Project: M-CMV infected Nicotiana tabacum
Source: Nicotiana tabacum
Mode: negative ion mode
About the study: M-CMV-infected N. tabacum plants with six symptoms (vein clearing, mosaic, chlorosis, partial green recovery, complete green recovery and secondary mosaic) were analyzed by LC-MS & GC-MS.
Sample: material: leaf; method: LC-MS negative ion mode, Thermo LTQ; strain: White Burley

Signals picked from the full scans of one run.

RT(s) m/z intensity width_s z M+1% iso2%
178 593.3 2.8e3 2 1 34 13
178 464.2 2.0e3 2 1 45 -
178 447.1 1.2e3 3 - - -
178 438.2 1.2e3 3 - - -
178 413.2 8.0e2 2 - - -
178 506.4 6.6e2 3 - - -
178 586.3 5.8e2 2 - - -
178 414.3 3.7e3 2 - - -
178 111.2 2.4e3 6 - - -
178 466.5 7.4e2 2 - - -
178 377.1 7.0e2 3 - - -
178 463.4 6.3e2 5 - - -
179 499.1 1.6e3 2 - - -
179 670.3 1.4e3 2 - - -
179 680.4 1.2e3 7 - - -
179 433.2 1.2e3 2 - - -
179 317.3 1.1e3 9 - - -
179 719.2 8.5e2 2 1 48 -
179 372.2 7.4e2 4 - - -
179 314.3 5.8e2 5 - - -
179 518.9 1.2e3 3 - - -
179 893.4 9.2e2 2 - - -
179 381.2 7.0e2 4 - - -
179 485.1 6.1e2 8 - - -
180 331.1 4.1e3 2 - - -
180 250.3 3.5e3 3 - - -
180 236.5 1.7e3 3 - - -
180 366.2 1.4e3 3 - - -
180 352.2 1.2e3 3 - - -
180 367.1 9.9e2 4 - - -
180 291.2 6.9e2 5 - - -
180 541.2 6.6e2 3 - - -
180 224.1 3.3e3 3 - - -
180 554.8 1.9e3 4 - - -
180 272.6 6.3e2 3 - - -
181 686.3 2.9e3 3 - - -
181 411.2 1.1e3 4 - - -
181 887.5 1.1e3 2 1 52 -
181 359.2 9.2e2 7 - - -
181 205.1 1.8e3 4 - - -
181 120.2 1.3e3 10 - - -
181 871.5 8.4e2 5 - - -
182 190.9 4.8e3 2 - - -
182 477.3 1.4e3 3 - - -
182 341.1 1.2e3 4 - - -
182 620.8 1.2e3 4 - - -
182 872.4 9.7e2 2 - - -
182 311.2 6.6e2 5 - - -
182 492.4 5.7e2 3 - - -
182 215.1 5.0e3 2 1 17 -
182 193.0 2.3e3 13 - - -
182 621.2 1.2e3 4 - - -
182 375.2 9.8e2 2 - - -
182 257.2 9.6e2 5 - - -
182 397.2 6.9e2 4 - - -
183 177.1 2.8e3 8 - - -
183 556.2 8.0e2 3 - - -
183 369.2 7.3e2 5 - - -
183 204.3 6.1e2 8 - - -
183 821.1 5.8e2 5 - - -
183 681.0 4.3e3 3 1 49 -
183 357.2 2.3e3 3 1 32 -
183 221.0 1.9e3 3 - - -
183 478.3 7.4e2 6 - - -
183 404.3 6.2e2 13 - - -
183 420.3 5.8e2 2 - - -
184 251.0 1.8e3 10 - - -
184 315.1 1.2e3 3 - - -
184 836.5 1.2e3 3 - - -
184 325.2 8.7e2 3 - - -
184 444.3 7.7e2 3 - - -
184 324.3 7.5e2 4 - - -
184 742.2 6.5e2 4 - - -
184 618.9 6.2e2 10 - - -
184 485.3 2.9e3 3 - - -
184 715.6 1.3e3 4 - - -
184 263.2 1.2e3 3 - - -
184 615.3 1.1e3 3 1 42 -
184 248.1 1.0e3 3 - - -
184 176.2 8.0e2 12 - - -
184 521.3 6.4e2 25 - - -
184 309.2 6.2e2 3 - - -
184 720.5 5.9e2 4 1 61 -
185 670.2 5.1e3 3 1 38 13
185 421.2 4.9e3 3 1 20 -
185 448.2 2.7e3 3 - - -
185 551.3 1.9e3 4 1 46 -
185 708.4 8.2e2 2 - - -
185 431.2 7.8e2 5 - - -
185 407.2 7.1e2 5 - - -
185 334.6 6.7e2 4 - - -
185 746.2 6.3e2 3 - - -
185 747.2 5.7e2 4 - - -
186 724.3 2.0e3 2 1 65 -
186 423.2 1.8e3 3 - - -
186 341.2 1.5e3 2 - - -
186 222.3 1.2e3 5 - - -
186 711.0 1.0e3 3 - - -
186 550.4 5.9e2 6 - - -
186 349.2 5.8e2 5 - - -
